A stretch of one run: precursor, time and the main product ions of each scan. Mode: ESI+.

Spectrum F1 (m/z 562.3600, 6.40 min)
mass 179.072; rel_int 5 / mass 188.069; rel_int 21 / mass 193.085; rel_int 5 / mass 396.291; rel_int 6 / mass 544.336; rel_int 7 / mass 562.352; rel_int 100

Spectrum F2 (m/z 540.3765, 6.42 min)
mass 120.082; rel_int 64 / mass 121.085; rel_int 14 / mass 121.099; rel_int 10 / mass 166.087; rel_int 100 / mass 167.088; rel_int 12 / mass 173.133; rel_int 12 / mass 177.130; rel_int 15 / mass 201.162; rel_int 11 / mass 215.178; rel_int 14 / mass 321.258; rel_int 26 / mass 339.271; rel_int 26 / mass 340.269; rel_int 10 / mass 504.345; rel_int 22 / mass 505.344; rel_int 15

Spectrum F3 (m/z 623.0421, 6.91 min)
mass 289.943; rel_int 5 / mass 331.957; rel_int 6 / mass 351.961; rel_int 6 / mass 393.973; rel_int 14 / mass 413.980; rel_int 10 / mass 415.972; rel_int 13 / mass 455.989; rel_int 13 / mass 457.979; rel_int 6 / mass 475.995; rel_int 20 / mass 477.989; rel_int 43 / mass 540.005; rel_int 100 / mass 541.006; rel_int 9 / mass 558.018; rel_int 34 / mass 559.021; rel_int 6

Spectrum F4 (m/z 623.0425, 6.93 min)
mass 289.943; rel_int 7 / mass 331.956; rel_int 5 / mass 351.961; rel_int 5 / mass 393.970; rel_int 21 / mass 413.977; rel_int 14 / mass 415.973; rel_int 8 / mass 455.987; rel_int 16 / mass 457.985; rel_int 5 / mass 475.995; rel_int 22 / mass 477.989; rel_int 36 / mass 540.007; rel_int 100 / mass 541.009; rel_int 10 / mass 558.018; rel_int 37 / mass 559.023; rel_int 6

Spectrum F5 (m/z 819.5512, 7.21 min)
mass 137.056; rel_int 100 / mass 139.009; rel_int 51 / mass 197.077; rel_int 56 / mass 226.952; rel_int 59 / mass 815.446; rel_int 59

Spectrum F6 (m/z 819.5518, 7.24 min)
mass 123.041; rel_int 66 / mass 195.101; rel_int 64 / mass 237.117; rel_int 100 / mass 312.162; rel_int 67

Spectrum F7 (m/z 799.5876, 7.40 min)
mass 193.084; rel_int 6 / mass 223.093; rel_int 8 / mass 320.890; rel_int 5 / mass 337.251; rel_int 9 / mass 353.248; rel_int 11 / mass 355.262; rel_int 100 / mass 356.266; rel_int 33 / mass 357.271; rel_int 7 / mass 373.270; rel_int 9 / mass 374.278; rel_int 9 / mass 710.534; rel_int 5 / mass 727.515; rel_int 11 / mass 728.538; rel_int 6 / mass 745.535; rel_int 6

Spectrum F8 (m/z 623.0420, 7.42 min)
mass 331.954; rel_int 8 / mass 351.961; rel_int 6 / mass 353.950; rel_int 5 / mass 393.972; rel_int 21 / mass 411.986; rel_int 5 / mass 413.974; rel_int 15 / mass 415.974; rel_int 15 / mass 455.987; rel_int 13 / mass 457.983; rel_int 6 / mass 475.994; rel_int 17 / mass 477.989; rel_int 41 / mass 540.008; rel_int 100 / mass 541.009; rel_int 11 / mass 558.018; rel_int 31

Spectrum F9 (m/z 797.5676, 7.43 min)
mass 137.057; rel_int 7 / mass 247.169; rel_int 4 / mass 299.205; rel_int 5 / mass 337.252; rel_int 7 / mass 353.125; rel_int 4 / mass 353.247; rel_int 10 / mass 355.267; rel_int 100 / mass 356.265; rel_int 44 / mass 357.271; rel_int 5 / mass 373.268; rel_int 5 / mass 390.270; rel_int 4 / mass 437.199; rel_int 5 / mass 761.537; rel_int 11 / mass 762.536; rel_int 4

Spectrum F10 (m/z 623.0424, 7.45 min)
mass 269.939; rel_int 5 / mass 331.955; rel_int 10 / mass 351.960; rel_int 6 / mass 393.972; rel_int 16 / mass 413.976; rel_int 16 / mass 415.972; rel_int 10 / mass 416.959; rel_int 6 / mass 455.986; rel_int 14 / mass 457.984; rel_int 7 / mass 475.992; rel_int 17 / mass 477.988; rel_int 36 / mass 540.006; rel_int 100 / mass 541.012; rel_int 10 / mass 558.016; rel_int 34

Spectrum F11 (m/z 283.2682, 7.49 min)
mass 69.071; rel_int 76 / mass 79.055; rel_int 86 / mass 81.071; rel_int 90 / mass 83.087; rel_int 60 / mass 91.055; rel_int 30 / mass 93.071; rel_int 100 / mass 95.086; rel_int 78 / mass 97.066; rel_int 39 / mass 97.103; rel_int 42 / mass 107.086; rel_int 68 / mass 109.101; rel_int 47 / mass 121.102; rel_int 63 / mass 135.118; rel_int 44 / mass 149.134; rel_int 26

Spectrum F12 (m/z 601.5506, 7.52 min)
mass 125.097; rel_int 12 / mass 129.090; rel_int 17 / mass 135.116; rel_int 16 / mass 139.113; rel_int 14 / mass 153.127; rel_int 21 / mass 163.147; rel_int 16 / mass 177.167; rel_int 13 / mass 181.159; rel_int 13 / mass 227.199; rel_int 12 / mass 247.243; rel_int 77 / mass 248.246; rel_int 12 / mass 265.253; rel_int 100 / mass 266.257; rel_int 18 / mass 283.263; rel_int 100

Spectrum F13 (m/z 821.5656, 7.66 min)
mass 216.924; rel_int 2 / mass 323.255; rel_int 2 / mass 363.176; rel_int 2 / mass 431.275; rel_int 2 / mass 821.555; rel_int 100

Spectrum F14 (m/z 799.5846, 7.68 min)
mass 337.253; rel_int 5 / mass 353.247; rel_int 4 / mass 355.264; rel_int 100 / mass 356.267; rel_int 26 / mass 373.275; rel_int 15 / mass 709.520; rel_int 5 / mass 727.529; rel_int 10 / mass 728.531; rel_int 6 / mass 745.538; rel_int 5

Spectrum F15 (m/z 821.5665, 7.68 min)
mass 355.263; rel_int 100 / mass 356.267; rel_int 74

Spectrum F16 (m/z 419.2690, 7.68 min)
mass 203.107; rel_int 4 / mass 355.264; rel_int 100 / mass 356.266; rel_int 25 / mass 393.217; rel_int 7 / mass 411.223; rel_int 7

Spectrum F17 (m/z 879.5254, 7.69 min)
mass 421.215; rel_int 7 / mass 497.225; rel_int 6 / mass 537.265; rel_int 5 / mass 822.570; rel_int 8 / mass 843.536; rel_int 100 / mass 844.545; rel_int 40 / mass 845.547; rel_int 24 / mass 855.493; rel_int 7 / mass 879.514; rel_int 47

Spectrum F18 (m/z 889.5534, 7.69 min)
mass 123.042; rel_int 5 / mass 226.955; rel_int 5 / mass 253.106; rel_int 5 / mass 315.190; rel_int 4 / mass 481.266; rel_int 7 / mass 489.229; rel_int 4 / mass 843.539; rel_int 100 / mass 844.539; rel_int 47 / mass 845.541; rel_int 16 / mass 855.493; rel_int 5 / mass 856.506; rel_int 4

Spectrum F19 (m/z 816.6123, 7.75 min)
mass 123.043; rel_int 23 / mass 181.085; rel_int 34 / mass 343.223; rel_int 37 / mass 355.265; rel_int 100 / mass 356.280; rel_int 30 / mass 385.198; rel_int 34 / mass 401.180; rel_int 23

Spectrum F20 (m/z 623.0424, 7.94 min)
mass 331.956; rel_int 10 / mass 351.956; rel_int 5 / mass 353.957; rel_int 5 / mass 393.969; rel_int 17 / mass 395.974; rel_int 5 / mass 413.975; rel_int 7 / mass 415.972; rel_int 12 / mass 455.988; rel_int 17 / mass 457.983; rel_int 8 / mass 475.993; rel_int 23 / mass 477.991; rel_int 39 / mass 540.004; rel_int 100 / mass 541.007; rel_int 13 / mass 558.016; rel_int 33

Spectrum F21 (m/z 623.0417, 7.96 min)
mass 291.941; rel_int 4 / mass 331.951; rel_int 12 / mass 351.961; rel_int 7 / mass 393.972; rel_int 13 / mass 395.968; rel_int 4 / mass 413.977; rel_int 12 / mass 415.971; rel_int 11 / mass 455.991; rel_int 14 / mass 457.986; rel_int 6 / mass 475.997; rel_int 15 / mass 477.991; rel_int 27 / mass 540.006; rel_int 100 / mass 541.008; rel_int 9 / mass 558.018; rel_int 33

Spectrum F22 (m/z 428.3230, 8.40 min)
mass 81.071; rel_int 5 / mass 120.081; rel_int 100 / mass 121.085; rel_int 10 / mass 166.087; rel_int 18

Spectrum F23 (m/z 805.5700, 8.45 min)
mass 123.043; rel_int 3 / mass 367.177; rel_int 3 / mass 437.150; rel_int 2 / mass 805.559; rel_int 100

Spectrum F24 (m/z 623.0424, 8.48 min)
mass 287.948; rel_int 6 / mass 325.217; rel_int 6 / mass 331.952; rel_int 9 / mass 351.963; rel_int 5 / mass 393.971; rel_int 16 / mass 413.979; rel_int 10 / mass 415.972; rel_int 8 / mass 455.990; rel_int 13 / mass 457.983; rel_int 5 / mass 475.993; rel_int 14 / mass 477.991; rel_int 37 / mass 540.007; rel_int 100 / mass 541.005; rel_int 9 / mass 558.016; rel_int 29

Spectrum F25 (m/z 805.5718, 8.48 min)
mass 137.058; rel_int 94 / mass 193.083; rel_int 75 / mass 195.103; rel_int 79 / mass 197.075; rel_int 68 / mass 253.137; rel_int 100 / mass 283.115; rel_int 72 / mass 325.219; rel_int 74 / mass 351.166; rel_int 84 / mass 355.262; rel_int 94 / mass 414.270; rel_int 87

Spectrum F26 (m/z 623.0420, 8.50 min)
mass 125.991; rel_int 6 / mass 289.946; rel_int 7 / mass 331.951; rel_int 9 / mass 351.961; rel_int 6 / mass 353.960; rel_int 7 / mass 393.971; rel_int 22 / mass 413.978; rel_int 13 / mass 415.973; rel_int 8 / mass 455.987; rel_int 18 / mass 475.993; rel_int 18 / mass 477.992; rel_int 35 / mass 540.006; rel_int 100 / mass 541.007; rel_int 11 / mass 558.018; rel_int 30

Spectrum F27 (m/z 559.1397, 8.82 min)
mass 80.948; rel_int 64 / mass 90.977; rel_int 96 / mass 123.042; rel_int 65 / mass 153.987; rel_int 56 / mass 180.074; rel_int 67 / mass 197.077; rel_int 100 / mass 209.079; rel_int 67 / mass 211.095; rel_int 75 / mass 223.095; rel_int 67 / mass 226.960; rel_int 63 / mass 237.114; rel_int 57 / mass 474.293; rel_int 69 / mass 487.364; rel_int 59

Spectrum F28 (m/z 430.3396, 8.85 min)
mass 90.977; rel_int 9 / mass 93.070; rel_int 8 / mass 107.086; rel_int 6 / mass 120.082; rel_int 100 / mass 123.043; rel_int 8 / mass 149.060; rel_int 7 / mass 166.087; rel_int 20 / mass 167.095; rel_int 7

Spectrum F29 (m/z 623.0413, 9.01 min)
mass 289.944; rel_int 6 / mass 331.954; rel_int 11 / mass 393.969; rel_int 14 / mass 413.981; rel_int 11 / mass 415.971; rel_int 14 / mass 455.990; rel_int 14 / mass 457.992; rel_int 7 / mass 475.996; rel_int 15 / mass 477.991; rel_int 36 / mass 478.988; rel_int 6 / mass 540.007; rel_int 100 / mass 541.006; rel_int 9 / mass 558.018; rel_int 25 / mass 623.032; rel_int 95

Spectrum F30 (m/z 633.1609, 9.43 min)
mass 123.041; rel_int 100 / mass 132.991; rel_int 50 / mass 158.965; rel_int 41 / mass 179.070; rel_int 59 / mass 193.083; rel_int 48 / mass 226.879; rel_int 92 / mass 226.950; rel_int 61 / mass 251.128; rel_int 44 / mass 264.925; rel_int 49 / mass 271.120; rel_int 59 / mass 367.212; rel_int 45 / mass 630.483; rel_int 63 / mass 631.468; rel_int 47 / mass 631.499; rel_int 60

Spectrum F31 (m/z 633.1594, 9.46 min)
mass 123.041; rel_int 3 / mass 158.966; rel_int 5 / mass 195.101; rel_int 2 / mass 209.080; rel_int 4 / mass 226.954; rel_int 3 / mass 249.181; rel_int 3 / mass 250.112; rel_int 2 / mass 295.149; rel_int 2 / mass 309.172; rel_int 3 / mass 313.163; rel_int 3 / mass 355.072; rel_int 3 / mass 529.468; rel_int 3 / mass 631.449; rel_int 3 / mass 633.151; rel_int 100

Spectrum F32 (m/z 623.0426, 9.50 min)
mass 331.953; rel_int 4 / mass 353.953; rel_int 4 / mass 393.970; rel_int 23 / mass 413.978; rel_int 9 / mass 415.971; rel_int 13 / mass 455.986; rel_int 18 / mass 457.982; rel_int 6 / mass 475.993; rel_int 19 / mass 477.989; rel_int 37 / mass 478.980; rel_int 4 / mass 540.006; rel_int 100 / mass 541.008; rel_int 10 / mass 558.019; rel_int 32

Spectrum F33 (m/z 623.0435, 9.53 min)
mass 289.942; rel_int 5 / mass 291.938; rel_int 5 / mass 331.958; rel_int 9 / mass 351.959; rel_int 9 / mass 393.971; rel_int 24 / mass 413.974; rel_int 12 / mass 415.971; rel_int 11 / mass 455.989; rel_int 11 / mass 475.995; rel_int 15 / mass 477.991; rel_int 37 / mass 540.007; rel_int 94 / mass 541.008; rel_int 15 / mass 558.018; rel_int 31 / mass 623.034; rel_int 100

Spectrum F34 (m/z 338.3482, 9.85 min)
mass 69.071; rel_int 55 / mass 81.071; rel_int 51 / mass 83.086; rel_int 100 / mass 86.061; rel_int 24 / mass 93.071; rel_int 45 / mass 95.086; rel_int 58 / mass 97.066; rel_int 44 / mass 97.102; rel_int 85 / mass 100.076; rel_int 44 / mass 107.087; rel_int 37 / mass 109.103; rel_int 30 / mass 114.092; rel_int 39 / mass 121.101; rel_int 48 / mass 135.119; rel_int 59

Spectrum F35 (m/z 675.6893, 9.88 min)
mass 97.102; rel_int 6 / mass 109.102; rel_int 4 / mass 111.119; rel_int 4 / mass 200.954; rel_int 5 / mass 303.304; rel_int 15 / mass 321.315; rel_int 30 / mass 322.318; rel_int 7 / mass 338.342; rel_int 100 / mass 339.347; rel_int 27

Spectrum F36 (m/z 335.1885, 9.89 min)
mass 69.070; rel_int 83 / mass 81.071; rel_int 51 / mass 83.086; rel_int 100 / mass 93.070; rel_int 60 / mass 95.086; rel_int 62 / mass 97.065; rel_int 56 / mass 97.102; rel_int 73 / mass 100.075; rel_int 38 / mass 107.086; rel_int 44 / mass 114.092; rel_int 36 / mass 121.102; rel_int 65 / mass 125.096; rel_int 29 / mass 135.117; rel_int 41 / mass 139.112; rel_int 30

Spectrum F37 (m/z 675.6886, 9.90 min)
mass 83.086; rel_int 10 / mass 97.101; rel_int 13 / mass 109.103; rel_int 8 / mass 114.093; rel_int 9 / mass 123.042; rel_int 8 / mass 123.119; rel_int 7 / mass 135.118; rel_int 6 / mass 149.133; rel_int 9 / mass 303.305; rel_int 24 / mass 304.309; rel_int 6 / mass 321.317; rel_int 28 / mass 322.322; rel_int 9 / mass 338.342; rel_int 100 / mass 339.346; rel_int 36

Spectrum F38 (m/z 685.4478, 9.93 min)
mass 123.043; rel_int 89 / mass 137.056; rel_int 78 / mass 158.966; rel_int 67 / mass 197.079; rel_int 62 / mass 211.101; rel_int 73 / mass 216.921; rel_int 83 / mass 226.949; rel_int 100 / mass 231.065; rel_int 56 / mass 235.129; rel_int 51 / mass 251.130; rel_int 50 / mass 295.155; rel_int 49 / mass 426.206; rel_int 55 / mass 683.357; rel_int 58 / mass 683.433; rel_int 52

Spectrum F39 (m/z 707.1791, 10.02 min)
mass 137.059; rel_int 48 / mass 158.961; rel_int 30 / mass 193.083; rel_int 33 / mass 195.100; rel_int 39 / mass 197.075; rel_int 32 / mass 200.955; rel_int 100 / mass 216.923; rel_int 37 / mass 219.103; rel_int 32 / mass 226.950; rel_int 81 / mass 237.115; rel_int 30 / mass 311.146; rel_int 35 / mass 336.928; rel_int 33 / mass 363.177; rel_int 39 / mass 705.364; rel_int 31

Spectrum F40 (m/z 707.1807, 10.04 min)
mass 121.062; rel_int 26 / mass 123.041; rel_int 27 / mass 124.052; rel_int 36 / mass 197.082; rel_int 33 / mass 200.952; rel_int 100 / mass 223.065; rel_int 26 / mass 226.949; rel_int 34 / mass 227.951; rel_int 26 / mass 231.066; rel_int 28 / mass 293.134; rel_int 42 / mass 320.871; rel_int 40 / mass 336.928; rel_int 51 / mass 551.324; rel_int 25 / mass 703.465; rel_int 26

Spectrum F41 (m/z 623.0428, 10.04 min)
mass 123.042; rel_int 12 / mass 158.963; rel_int 8 / mass 200.952; rel_int 11 / mass 209.082; rel_int 7 / mass 237.112; rel_int 8 / mass 293.136; rel_int 7 / mass 331.952; rel_int 8 / mass 393.973; rel_int 14 / mass 415.975; rel_int 12 / mass 455.991; rel_int 18 / mass 475.999; rel_int 10 / mass 477.986; rel_int 31 / mass 540.007; rel_int 100 / mass 558.019; rel_int 25

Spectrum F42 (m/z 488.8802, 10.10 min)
mass 123.043; rel_int 32 / mass 158.963; rel_int 39 / mass 179.067; rel_int 27 / mass 209.074; rel_int 32 / mass 216.926; rel_int 53 / mass 218.920; rel_int 33 / mass 226.950; rel_int 100 / mass 252.878; rel_int 38 / mass 352.796; rel_int 21 / mass 445.256; rel_int 19 / mass 486.253; rel_int 19 / mass 487.219; rel_int 28 / mass 487.298; rel_int 32 / mass 487.364; rel_int 34

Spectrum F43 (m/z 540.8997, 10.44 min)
mass 123.043; rel_int 12 / mass 158.963; rel_int 11 / mass 181.086; rel_int 14 / mass 195.100; rel_int 13 / mass 200.953; rel_int 100 / mass 226.951; rel_int 14 / mass 237.106; rel_int 10 / mass 293.132; rel_int 7 / mass 295.151; rel_int 7 / mass 327.143; rel_int 6 / mass 336.933; rel_int 7 / mass 425.209; rel_int 7 / mass 538.258; rel_int 12 / mass 539.279; rel_int 23

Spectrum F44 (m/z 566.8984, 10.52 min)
mass 90.977; rel_int 8 / mass 158.965; rel_int 16 / mass 193.081; rel_int 9 / mass 226.952; rel_int 100 / mass 237.121; rel_int 7 / mass 251.124; rel_int 11 / mass 294.940; rel_int 9 / mass 295.153; rel_int 10 / mass 307.145; rel_int 7 / mass 309.169; rel_int 9 / mass 362.927; rel_int 22 / mass 497.236; rel_int 9 / mass 565.273; rel_int 11 / mass 565.337; rel_int 18

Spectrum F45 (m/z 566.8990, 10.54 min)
mass 137.059; rel_int 10 / mass 158.965; rel_int 8 / mass 200.952; rel_int 6 / mass 226.952; rel_int 100 / mass 227.957; rel_int 10 / mass 237.112; rel_int 8 / mass 251.127; rel_int 8 / mass 279.120; rel_int 6 / mass 337.158; rel_int 5 / mass 353.159; rel_int 5 / mass 362.925; rel_int 8 / mass 439.229; rel_int 7 / mass 565.249; rel_int 8 / mass 565.299; rel_int 11

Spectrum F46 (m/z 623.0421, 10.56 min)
mass 123.042; rel_int 19 / mass 158.965; rel_int 11 / mass 226.952; rel_int 23 / mass 237.111; rel_int 15 / mass 323.146; rel_int 11 / mass 331.951; rel_int 10 / mass 393.972; rel_int 15 / mass 413.979; rel_int 23 / mass 455.990; rel_int 21 / mass 475.989; rel_int 12 / mass 477.988; rel_int 41 / mass 540.007; rel_int 98 / mass 558.019; rel_int 28 / mass 623.035; rel_int 100

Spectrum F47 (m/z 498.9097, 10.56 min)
mass 90.978; rel_int 14 / mass 123.042; rel_int 25 / mass 137.057; rel_int 11 / mass 158.963; rel_int 33 / mass 179.068; rel_int 8 / mass 181.085; rel_int 21 / mass 223.095; rel_int 7 / mass 226.953; rel_int 100 / mass 237.109; rel_int 13 / mass 253.107; rel_int 10 / mass 320.866; rel_int 9 / mass 367.174; rel_int 8 / mass 367.213; rel_int 8 / mass 497.235; rel_int 25

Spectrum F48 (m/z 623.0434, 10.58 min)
mass 158.966; rel_int 21 / mass 181.085; rel_int 11 / mass 200.952; rel_int 9 / mass 216.922; rel_int 19 / mass 226.953; rel_int 15 / mass 237.111; rel_int 9 / mass 269.943; rel_int 8 / mass 351.964; rel_int 9 / mass 393.969; rel_int 13 / mass 455.983; rel_int 13 / mass 475.994; rel_int 27 / mass 477.989; rel_int 36 / mass 540.005; rel_int 100 / mass 558.019; rel_int 32

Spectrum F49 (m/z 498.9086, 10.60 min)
mass 83.062; rel_int 8 / mass 90.977; rel_int 17 / mass 123.043; rel_int 17 / mass 158.966; rel_int 50 / mass 181.086; rel_int 10 / mass 195.100; rel_int 11 / mass 226.952; rel_int 100 / mass 227.954; rel_int 12 / mass 237.108; rel_int 17 / mass 253.106; rel_int 19 / mass 267.118; rel_int 9 / mass 351.179; rel_int 9 / mass 496.249; rel_int 9 / mass 497.248; rel_int 16

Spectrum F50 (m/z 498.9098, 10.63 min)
mass 90.977; rel_int 19 / mass 123.042; rel_int 38 / mass 124.048; rel_int 8 / mass 158.964; rel_int 54 / mass 195.101; rel_int 10 / mass 209.081; rel_int 11 / mass 221.118; rel_int 8 / mass 226.953; rel_int 100 / mass 251.091; rel_int 9 / mass 252.873; rel_int 8 / mass 253.102; rel_int 8 / mass 293.129; rel_int 11 / mass 497.239; rel_int 9 / mass 497.279; rel_int 11

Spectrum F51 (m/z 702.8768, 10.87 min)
mass 123.042; rel_int 14 / mass 137.058; rel_int 10 / mass 151.110; rel_int 8 / mass 158.964; rel_int 25 / mass 200.952; rel_int 12 / mass 209.077; rel_int 10 / mass 216.925; rel_int 11 / mass 226.953; rel_int 100 / mass 294.935; rel_int 14 / mass 295.151; rel_int 8 / mass 362.926; rel_int 20 / mass 430.915; rel_int 14 / mass 642.559; rel_int 9 / mass 700.607; rel_int 8

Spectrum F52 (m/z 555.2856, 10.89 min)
mass 80.951; rel_int 27 / mass 90.976; rel_int 62 / mass 123.044; rel_int 57 / mass 137.057; rel_int 43 / mass 158.963; rel_int 100 / mass 181.085; rel_int 45 / mass 200.954; rel_int 27 / mass 216.924; rel_int 83 / mass 219.105; rel_int 24 / mass 223.094; rel_int 32 / mass 226.953; rel_int 68 / mass 313.182; rel_int 24 / mass 349.203; rel_int 24 / mass 553.263; rel_int 25

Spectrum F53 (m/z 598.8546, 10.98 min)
mass 123.043; rel_int 16 / mass 158.965; rel_int 11 / mass 181.083; rel_int 12 / mass 195.099; rel_int 10 / mass 200.952; rel_int 41 / mass 216.927; rel_int 11 / mass 226.952; rel_int 100 / mass 295.157; rel_int 9 / mass 311.147; rel_int 9 / mass 326.893; rel_int 20 / mass 336.927; rel_int 16 / mass 351.180; rel_int 12 / mass 597.271; rel_int 12 / mass 597.325; rel_int 23

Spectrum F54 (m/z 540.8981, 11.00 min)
mass 123.042; rel_int 18 / mass 137.057; rel_int 7 / mass 177.086; rel_int 7 / mass 181.083; rel_int 13 / mass 195.099; rel_int 13 / mass 200.954; rel_int 100 / mass 226.951; rel_int 9 / mass 251.126; rel_int 13 / mass 267.121; rel_int 8 / mass 282.282; rel_int 9 / mass 295.113; rel_int 8 / mass 311.172; rel_int 8 / mass 336.927; rel_int 33 / mass 539.272; rel_int 17

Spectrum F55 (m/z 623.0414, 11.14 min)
mass 90.977; rel_int 12 / mass 123.041; rel_int 14 / mass 158.965; rel_int 30 / mass 197.081; rel_int 14 / mass 216.924; rel_int 27 / mass 218.921; rel_int 12 / mass 226.953; rel_int 59 / mass 415.972; rel_int 17 / mass 455.986; rel_int 19 / mass 475.995; rel_int 20 / mass 477.992; rel_int 29 / mass 540.010; rel_int 100 / mass 553.462; rel_int 11 / mass 558.019; rel_int 27

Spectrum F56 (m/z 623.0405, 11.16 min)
mass 90.979; rel_int 16 / mass 158.964; rel_int 39 / mass 209.079; rel_int 15 / mass 216.924; rel_int 31 / mass 218.920; rel_int 15 / mass 226.952; rel_int 53 / mass 393.965; rel_int 21 / mass 415.970; rel_int 22 / mass 455.984; rel_int 22 / mass 475.996; rel_int 22 / mass 477.991; rel_int 52 / mass 540.004; rel_int 100 / mass 541.010; rel_int 22 / mass 558.017; rel_int 34

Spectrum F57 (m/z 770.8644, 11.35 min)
mass 90.978; rel_int 10 / mass 132.986; rel_int 8 / mass 195.099; rel_int 8 / mass 200.954; rel_int 10 / mass 211.094; rel_int 6 / mass 223.096; rel_int 6 / mass 226.953; rel_int 100 / mass 237.109; rel_int 6 / mass 271.112; rel_int 7 / mass 294.938; rel_int 8 / mass 336.931; rel_int 9 / mass 353.156; rel_int 7 / mass 362.927; rel_int 22 / mass 430.916; rel_int 16

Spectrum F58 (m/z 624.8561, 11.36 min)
mass 216.923; rel_int 5 / mass 226.952; rel_int 11 / mass 540.008; rel_int 9 / mass 622.029; rel_int 100 / mass 623.031; rel_int 21

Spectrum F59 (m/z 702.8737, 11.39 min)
mass 90.978; rel_int 13 / mass 137.060; rel_int 6 / mass 158.965; rel_int 22 / mass 197.088; rel_int 6 / mass 200.953; rel_int 7 / mass 211.094; rel_int 6 / mass 226.952; rel_int 100 / mass 235.093; rel_int 6 / mass 249.112; rel_int 7 / mass 362.925; rel_int 12 / mass 430.916; rel_int 8 / mass 671.374; rel_int 11 / mass 672.389; rel_int 7 / mass 699.559; rel_int 10

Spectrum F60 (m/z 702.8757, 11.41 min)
mass 90.978; rel_int 16 / mass 123.043; rel_int 9 / mass 137.056; rel_int 6 / mass 158.966; rel_int 19 / mass 200.953; rel_int 8 / mass 216.920; rel_int 6 / mass 223.094; rel_int 4 / mass 226.952; rel_int 100 / mass 294.938; rel_int 6 / mass 362.928; rel_int 18 / mass 430.920; rel_int 5 / mass 699.569; rel_int 6 / mass 700.598; rel_int 5

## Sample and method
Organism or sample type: Homo sapiens
Instrument: maXis
Preparation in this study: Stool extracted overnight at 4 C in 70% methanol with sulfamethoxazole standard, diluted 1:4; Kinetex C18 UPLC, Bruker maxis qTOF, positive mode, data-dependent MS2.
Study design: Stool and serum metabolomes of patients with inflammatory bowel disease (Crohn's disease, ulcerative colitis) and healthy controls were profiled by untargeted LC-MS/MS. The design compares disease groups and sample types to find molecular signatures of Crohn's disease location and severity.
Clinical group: Crohn's disease
Material: feces
Dataset: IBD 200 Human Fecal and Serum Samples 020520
